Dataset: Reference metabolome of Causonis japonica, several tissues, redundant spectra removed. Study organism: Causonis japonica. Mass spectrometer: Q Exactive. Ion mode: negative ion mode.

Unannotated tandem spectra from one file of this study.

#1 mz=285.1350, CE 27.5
m/z, Intensität [%]
57.0333, 2
59.0127, 3
71.0491, 2
72.9920, 36
75.0076, 75
133.0288, 5
151.0031, 2
165.1280, 5
179.1437, 2
205.0871, 3
209.1180, 7
223.1346, 2
241.1448, 5
267.1238, 9
285.1349, 100

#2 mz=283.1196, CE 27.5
m/z, Intensität [%]
57.0332, 4
59.0126, 12
72.9920, 73
75.0077, 53
83.0491, 5
87.0441, 5
163.1127, 2
207.1024, 3
221.1174, 2
239.1291, 100
240.1322, 7
265.1085, 5
283.1194, 45

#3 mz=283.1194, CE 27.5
m/z, Intensität [%]
57.0334, 5
59.0127, 13
72.9920, 64
75.0076, 47
83.0493, 4
87.0439, 6
163.0764, 2
163.1120, 3
177.1280, 2
207.1019, 4
239.1291, 100
240.1319, 7
265.1085, 3
283.1193, 40

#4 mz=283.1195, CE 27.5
m/z, Intensität [%]
57.0334, 6
59.0127, 26
72.9920, 75
75.0076, 54
83.0491, 5
87.0441, 7
163.1123, 2
179.1076, 3
207.1027, 5
209.1181, 9
223.0983, 2
239.1291, 100
240.1322, 6
241.1086, 5
255.0303, 3
265.1086, 6
283.1197, 51

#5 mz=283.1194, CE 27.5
m/z, Intensität [%]
57.0334, 9
59.0126, 20
72.9920, 88
75.0076, 60
83.0491, 6
87.0075, 2
87.0440, 6
109.0650, 2
163.1116, 4
177.1280, 2
207.1022, 6
239.1290, 100
240.1320, 7
255.0301, 5
265.1087, 4
283.1193, 57

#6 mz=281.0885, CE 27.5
m/z, Intensität [%]
57.0161, 3
59.0126, 100
61.9871, 3
71.0127, 12
72.9920, 9
73.0284, 20
75.0078, 9
83.0128, 3
89.0231, 4
99.0447, 3
101.0235, 17
109.0286, 29
113.0231, 3
158.1696, 3
161.0449, 3
175.1122, 3
221.1187, 17
239.1297, 21

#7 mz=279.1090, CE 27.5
m/z, Intensität [%]
59.0126, 41
71.0127, 22
71.0491, 7
72.9920, 4
73.0283, 2
85.0283, 5
89.0234, 24
96.9686, 4
99.0443, 9
101.0234, 18
103.9194, 3
105.0184, 8
113.0236, 8
117.0549, 50
119.0341, 11
122.8934, 9
243.0623, 3
279.1091, 100

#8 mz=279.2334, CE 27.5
m/z, Intensität [%]
66.0851, 1
82.9670, 1
279.2335, 100

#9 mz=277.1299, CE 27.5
m/z, Intensität [%]
70.0533, 2
72.9920, 12
73.0283, 51
75.0076, 16
201.1130, 60
202.1171, 3
203.0923, 19
215.1286, 6
259.1186, 2
277.1297, 100

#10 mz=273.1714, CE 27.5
m/z, Intensität [%]
81.0335, 1
83.0128, 3
84.0207, 2
97.0284, 1
97.0650, 1
125.0964, 4
127.1120, 1
135.0810, 1
163.1124, 1
165.1278, 1
171.1021, 5
191.1077, 3
209.1183, 4
223.1336, 1
226.1214, 1
241.1443, 2
243.1599, 1
273.1713, 100

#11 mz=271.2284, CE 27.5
m/z, Intensität [%]
59.0126, 1
83.0126, 1
107.0128, 1
119.0495, 1
125.0237, 1
151.0035, 1
225.2225, 4
253.2162, 1
269.2114, 1
271.2283, 100

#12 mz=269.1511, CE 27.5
m/z, Intensität [%]
59.0127, 3
71.0127, 6
80.9640, 4
96.9592, 5
102.9849, 4
113.0235, 2
114.0552, 100
115.0028, 4
117.0338, 2
126.0917, 6
133.0286, 3
154.0868, 25
175.0246, 5
189.0558, 2
225.1609, 13
254.9810, 3
256.0385, 2
269.1514, 26

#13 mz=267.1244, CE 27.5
m/z, Intensität [%]
57.0334, 4
59.0127, 100
71.0491, 4
87.0079, 5
153.0554, 2
161.1334, 4
163.1125, 2
207.1022, 2
223.1341, 60
224.1381, 4
267.1244, 9

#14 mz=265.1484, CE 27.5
m/z, Intensität [%]
79.9560, 2
96.9591, 100
265.1482, 85

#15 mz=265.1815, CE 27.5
m/z, Intensität [%]
59.0126, 43
71.0126, 5
78.9577, 11
85.0285, 3
95.0491, 3
96.9590, 3
97.0651, 9
101.0234, 5
121.1015, 34
125.0597, 4
143.0708, 58
149.1331, 4
167.1073, 8
177.0550, 4
203.1802, 12
247.1705, 66
248.1736, 5
265.1812, 100

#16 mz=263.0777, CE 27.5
m/z, Intensität [%]
59.0126, 100

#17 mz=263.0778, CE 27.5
m/z, Intensität [%]
59.0126, 100

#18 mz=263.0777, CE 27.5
m/z, Intensität [%]
59.0126, 100

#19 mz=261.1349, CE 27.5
m/z, Intensität [%]
59.0126, 42
73.0283, 72
80.9157, 3
125.0965, 3
181.1231, 2
187.0972, 36
188.1011, 2
199.1336, 7
201.1130, 35
202.1158, 2
243.1238, 12
261.1347, 100

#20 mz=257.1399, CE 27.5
m/z, Intensität [%]
57.0333, 8
59.0127, 15
69.0334, 6
71.0491, 22
83.0491, 7
97.0285, 5
97.0650, 17
99.0078, 24
123.0808, 11
125.0964, 100
153.0911, 5
163.1123, 20
181.1231, 63
207.1025, 39
221.8420, 5
225.1133, 92
226.1160, 8
257.1400, 60

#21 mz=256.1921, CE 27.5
m/z, Intensität [%]
74.0236, 100
212.2018, 4
219.8454, 4
256.1924, 49

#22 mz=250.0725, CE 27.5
m/z, Intensität [%]
71.0127, 7
88.0393, 78
91.0542, 2
114.0186, 5
115.0029, 14
132.0295, 100
133.0333, 2
135.0444, 4
250.0723, 25

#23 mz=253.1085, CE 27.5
m/z, Intensität [%]
57.0334, 15
59.0126, 100
72.9919, 29
73.0282, 2
75.0076, 3
83.0491, 6
101.0234, 2
121.0650, 2
137.0238, 5
147.1175, 3
161.0455, 5
161.0966, 2
163.1122, 12
191.1072, 7
193.0715, 16
209.1182, 98
210.1210, 6
253.1093, 7

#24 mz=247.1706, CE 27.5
m/z, Intensität [%]
59.0126, 1
184.0013, 1
186.9552, 1
220.1704, 1
247.1705, 100

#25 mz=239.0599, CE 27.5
m/z, Intensität [%]
59.0126, 21
74.9896, 11
87.0076, 3
91.0210, 10
93.0003, 4
149.0089, 4
161.0447, 3
179.0556, 15
206.9968, 3
223.0283, 100
224.0288, 14

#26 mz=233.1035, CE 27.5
m/z, Intensität [%]
59.0126, 22
74.9896, 6
93.0003, 2
93.0336, 5
134.9932, 6
136.9724, 2
149.0089, 60
150.0086, 5
161.0635, 3
173.0452, 6
217.0720, 88
218.0734, 11
233.1035, 100

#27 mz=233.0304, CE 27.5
m/z, Intensität [%]
57.0333, 14
59.0126, 100
67.0176, 4
68.9971, 2
71.0127, 46
73.0284, 7
83.0127, 11
85.0285, 9
87.0076, 2
93.0336, 9
99.0077, 19
101.0236, 2
111.0079, 20
111.0149, 2
129.0186, 25
173.0092, 3
173.0452, 9

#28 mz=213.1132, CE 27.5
m/z, Intensität [%]
151.1123, 13
169.1229, 100
170.1265, 7
213.1131, 23

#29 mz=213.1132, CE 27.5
m/z, Intensität [%]
151.1122, 15
169.1229, 100
170.1264, 9
213.1131, 19

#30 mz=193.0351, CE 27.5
m/z, Intensität [%]
59.0126, 62
71.0127, 62
72.9920, 100
73.0283, 28
75.0076, 14
83.0127, 6
85.0284, 48
87.0078, 11
89.0233, 22
95.0128, 8
99.0078, 10
101.0235, 39
103.0028, 54
113.0235, 52
131.0341, 9
158.8461, 16
161.0449, 10
193.0354, 14
